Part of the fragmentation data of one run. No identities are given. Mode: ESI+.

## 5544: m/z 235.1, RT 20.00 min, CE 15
- <peak mz="52.5" i="42.87"/>
- <peak mz="52.9" i="46.04"/>
- <peak mz="55.0" i="38.92"/>
- <peak mz="60.6" i="42.87"/>
- <peak mz="64.4" i="45.24"/>
- <peak mz="82.3" i="40.48"/>
- <peak mz="89.6" i="39.70"/>
- <peak mz="98.3" i="40.48"/>
- <peak mz="103.6" i="42.07"/>
- <peak mz="107.1" i="40.48"/>
- <peak mz="115.9" i="45.24"/>
- <peak mz="121.5" i="73.00"/>
- <peak mz="122.2" i="100.00"/>
- <peak mz="126.8" i="41.28"/>
- <peak mz="135.4" i="39.60"/>
- <peak mz="137.8" i="51.61"/>
- <peak mz="164.7" i="80.96"/>
- <peak mz="170.1" i="43.65"/>
- <peak mz="175.2" i="94.48"/>
- <peak mz="176.0" i="49.22"/>
- <peak mz="199.8" i="48.44"/>
- <peak mz="231.5" i="40.48"/>

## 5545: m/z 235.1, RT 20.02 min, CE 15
- <peak mz="70.1" i="51.12"/>
- <peak mz="119.3" i="55.57"/>
- <peak mz="123.0" i="42.21"/>
- <peak mz="144.8" i="100.00"/>
- <peak mz="159.4" i="33.33"/>

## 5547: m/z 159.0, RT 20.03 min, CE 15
- <peak mz="53.7" i="59.33"/>
- <peak mz="58.4" i="84.91"/>
- <peak mz="62.9" i="60.45"/>
- <peak mz="63.3" i="75.59"/>
- <peak mz="68.2" i="59.33"/>
- <peak mz="79.4" i="69.78"/>
- <peak mz="85.4" i="59.33"/>
- <peak mz="87.1" i="63.96"/>
- <peak mz="94.5" i="100.00"/>
- <peak mz="94.8" i="54.69"/>
- <peak mz="97.7" i="53.52"/>
- <peak mz="101.1" i="77.93"/>
- <peak mz="103.3" i="54.69"/>
- <peak mz="111.9" i="53.52"/>
- <peak mz="112.4" i="59.33"/>
- <peak mz="112.8" i="61.62"/>
- <peak mz="117.1" i="74.41"/>
- <peak mz="121.1" i="68.60"/>
- <peak mz="130.7" i="61.62"/>
- <peak mz="132.2" i="55.81"/>
- <peak mz="147.4" i="56.98"/>
- <peak mz="151.3" i="61.62"/>

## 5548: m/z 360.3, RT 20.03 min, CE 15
- <peak mz="77.8" i="5.93"/>
- <peak mz="81.1" i="4.51"/>
- <peak mz="86.5" i="4.21"/>
- <peak mz="91.1" i="14.93"/>
- <peak mz="96.9" i="4.84"/>
- <peak mz="146.0" i="6.24"/>
- <peak mz="183.6" i="7.18"/>
- <peak mz="184.9" i="4.68"/>
- <peak mz="193.6" i="16.85"/>
- <peak mz="247.0" i="4.21"/>
- <peak mz="259.7" i="11.55"/>
- <peak mz="268.3" i="53.22"/>
- <peak mz="269.3" i="8.34"/>
- <peak mz="269.3" i="16.00"/>
- <peak mz="279.1" i="7.33"/>
- <peak mz="315.6" i="4.99"/>
- <peak mz="319.1" i="6.40"/>
- <peak mz="326.7" i="4.21"/>
- <peak mz="343.7" i="5.93"/>
- <peak mz="360.2" i="5.30"/>
- <peak mz="360.3" i="29.83"/>
- <peak mz="360.4" i="100.00"/>

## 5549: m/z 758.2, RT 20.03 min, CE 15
- <peak mz="73.0" i="10.78"/>
- <peak mz="147.1" i="23.72"/>
- <peak mz="207.0" i="10.38"/>
- <peak mz="221.1" i="12.00"/>
- <peak mz="222.1" i="10.26"/>
- <peak mz="267.0" i="14.40"/>
- <peak mz="269.0" i="4.95"/>
- <peak mz="281.0" i="100.00"/>
- <peak mz="282.0" i="22.86"/>
- <peak mz="326.0" i="4.56"/>
- <peak mz="327.0" i="16.54"/>
- <peak mz="341.0" i="39.92"/>
- <peak mz="342.0" i="5.85"/>
- <peak mz="342.0" i="8.78"/>
- <peak mz="343.0" i="6.09"/>
- <peak mz="355.1" i="9.07"/>
- <peak mz="415.0" i="7.71"/>
- <peak mz="429.1" i="7.79"/>
- <peak mz="503.1" i="8.69"/>
- <peak mz="505.1" i="7.49"/>
- <peak mz="758.2" i="10.24"/>
- <peak mz="758.2" i="6.18"/>

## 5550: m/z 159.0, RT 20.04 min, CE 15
- <peak mz="65.0" i="9.25"/>
- <peak mz="91.5" i="100.00"/>
- <peak mz="91.6" i="3.12"/>
- <peak mz="97.1" i="4.22"/>
- <peak mz="103.0" i="13.12"/>
- <peak mz="117.0" i="13.33"/>
- <peak mz="129.0" i="9.67"/>
- <peak mz="135.0" i="5.59"/>
- <peak mz="141.5" i="3.23"/>
- <peak mz="142.8" i="8.39"/>

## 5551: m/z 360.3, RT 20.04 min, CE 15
- <peak mz="70.1" i="5.27"/>
- <peak mz="84.1" i="6.59"/>
- <peak mz="91.1" i="17.79"/>
- <peak mz="92.1" i="7.90"/>
- <peak mz="119.1" i="5.02"/>
- <peak mz="164.9" i="6.59"/>
- <peak mz="181.0" i="7.03"/>
- <peak mz="185.9" i="9.44"/>
- <peak mz="234.4" i="3.51"/>
- <peak mz="235.2" i="3.95"/>
- <peak mz="258.2" i="8.56"/>
- <peak mz="268.3" i="57.18"/>
- <peak mz="268.4" i="3.95"/>
- <peak mz="269.3" i="9.88"/>
- <peak mz="270.3" i="12.30"/>
- <peak mz="276.0" i="4.17"/>
- <peak mz="279.1" i="4.39"/>
- <peak mz="298.7" i="8.12"/>
- <peak mz="316.4" i="9.66"/>
- <peak mz="337.8" i="7.46"/>
- <peak mz="360.3" i="26.78"/>
- <peak mz="360.4" i="100.00"/>

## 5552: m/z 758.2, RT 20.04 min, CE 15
- <peak mz="73.0" i="11.24"/>
- <peak mz="147.1" i="18.53"/>
- <peak mz="207.0" i="17.13"/>
- <peak mz="221.1" i="25.22"/>
- <peak mz="267.0" i="10.96"/>
- <peak mz="281.0" i="100.00"/>
- <peak mz="282.0" i="16.02"/>
- <peak mz="283.0" i="16.93"/>
- <peak mz="327.0" i="9.32"/>
- <peak mz="341.0" i="48.34"/>
- <peak mz="342.0" i="11.21"/>
- <peak mz="343.0" i="10.17"/>
- <peak mz="355.1" i="29.69"/>
- <peak mz="358.6" i="5.62"/>
- <peak mz="415.0" i="15.80"/>
- <peak mz="429.1" i="13.21"/>
- <peak mz="431.1" i="5.61"/>
- <peak mz="503.1" i="9.86"/>
- <peak mz="503.1" i="8.43"/>
- <peak mz="504.1" i="10.08"/>
- <peak mz="758.2" i="7.39"/>
- <peak mz="758.2" i="28.32"/>

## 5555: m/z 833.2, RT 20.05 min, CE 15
- <peak mz="79.5" i="21.97"/>
- <peak mz="147.1" i="48.39"/>
- <peak mz="207.0" i="28.22"/>
- <peak mz="221.1" i="82.23"/>
- <peak mz="222.1" i="45.19"/>
- <peak mz="267.0" i="39.70"/>
- <peak mz="281.0" i="100.00"/>
- <peak mz="282.0" i="23.07"/>
- <peak mz="282.0" i="41.55"/>
- <peak mz="318.8" i="53.42"/>
- <peak mz="331.0" i="22.19"/>
- <peak mz="341.0" i="78.17"/>
- <peak mz="342.0" i="34.23"/>
- <peak mz="355.1" i="90.87"/>
- <peak mz="355.1" i="68.65"/>
- <peak mz="356.1" i="85.99"/>
- <peak mz="357.1" i="44.68"/>
- <peak mz="358.1" i="21.70"/>
- <peak mz="417.0" i="23.45"/>
- <peak mz="417.9" i="27.47"/>
- <peak mz="429.1" i="36.13"/>
- <peak mz="833.2" i="64.75"/>

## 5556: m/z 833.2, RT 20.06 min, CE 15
- <peak mz="73.0" i="8.98"/>
- <peak mz="147.1" i="10.02"/>
- <peak mz="207.0" i="10.33"/>
- <peak mz="221.1" i="26.10"/>
- <peak mz="221.1" i="8.61"/>
- <peak mz="267.0" i="8.81"/>
- <peak mz="267.0" i="9.53"/>
- <peak mz="269.0" i="9.06"/>
- <peak mz="281.0" i="46.63"/>
- <peak mz="282.0" i="15.37"/>
- <peak mz="283.0" i="10.94"/>
- <peak mz="341.0" i="13.15"/>
- <peak mz="355.1" i="100.00"/>
- <peak mz="356.1" i="35.38"/>
- <peak mz="357.1" i="20.72"/>
- <peak mz="401.0" i="11.72"/>
- <peak mz="416.0" i="9.95"/>
- <peak mz="429.1" i="7.35"/>
- <peak mz="447.4" i="7.87"/>
- <peak mz="504.1" i="8.84"/>
- <peak mz="621.7" i="9.50"/>
- <peak mz="833.2" i="14.86"/>

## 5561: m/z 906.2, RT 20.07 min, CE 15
- <peak mz="73.0" i="18.01"/>
- <peak mz="193.3" i="21.17"/>
- <peak mz="203.7" i="17.85"/>
- <peak mz="207.0" i="34.59"/>
- <peak mz="221.1" i="70.12"/>
- <peak mz="281.0" i="68.85"/>
- <peak mz="283.0" i="19.24"/>
- <peak mz="338.6" i="18.80"/>
- <peak mz="341.0" i="76.46"/>
- <peak mz="342.0" i="54.15"/>
- <peak mz="355.1" i="100.00"/>
- <peak mz="356.1" i="20.96"/>
- <peak mz="429.1" i="64.84"/>
- <peak mz="429.1" i="24.58"/>
- <peak mz="431.1" i="15.59"/>
- <peak mz="471.2" i="19.12"/>
- <peak mz="494.2" i="15.95"/>
- <peak mz="821.6" i="21.01"/>
- <peak mz="822.3" i="17.21"/>
- <peak mz="836.2" i="17.85"/>
- <peak mz="898.8" i="16.43"/>
- <peak mz="906.2" i="31.93"/>

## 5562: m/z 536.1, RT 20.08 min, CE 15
- <peak mz="73.0" i="12.45"/>
- <peak mz="145.2" i="12.66"/>
- <peak mz="147.1" i="36.74"/>
- <peak mz="149.1" i="11.43"/>
- <peak mz="172.0" i="10.02"/>
- <peak mz="207.0" i="20.09"/>
- <peak mz="211.1" i="7.56"/>
- <peak mz="265.0" i="21.97"/>
- <peak mz="266.0" i="20.36"/>
- <peak mz="266.0" i="10.93"/>
- <peak mz="281.0" i="100.00"/>
- <peak mz="282.0" i="26.46"/>
- <peak mz="283.0" i="39.33"/>
- <peak mz="301.5" i="12.48"/>
- <peak mz="326.9" i="30.59"/>
- <peak mz="327.0" i="43.33"/>
- <peak mz="329.0" i="8.73"/>
- <peak mz="341.0" i="19.69"/>
- <peak mz="342.0" i="7.73"/>
- <peak mz="377.6" i="9.67"/>
- <peak mz="415.0" i="9.22"/>
- <peak mz="433.5" i="16.35"/>

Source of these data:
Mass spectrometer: Waters SYNAPT G2-S
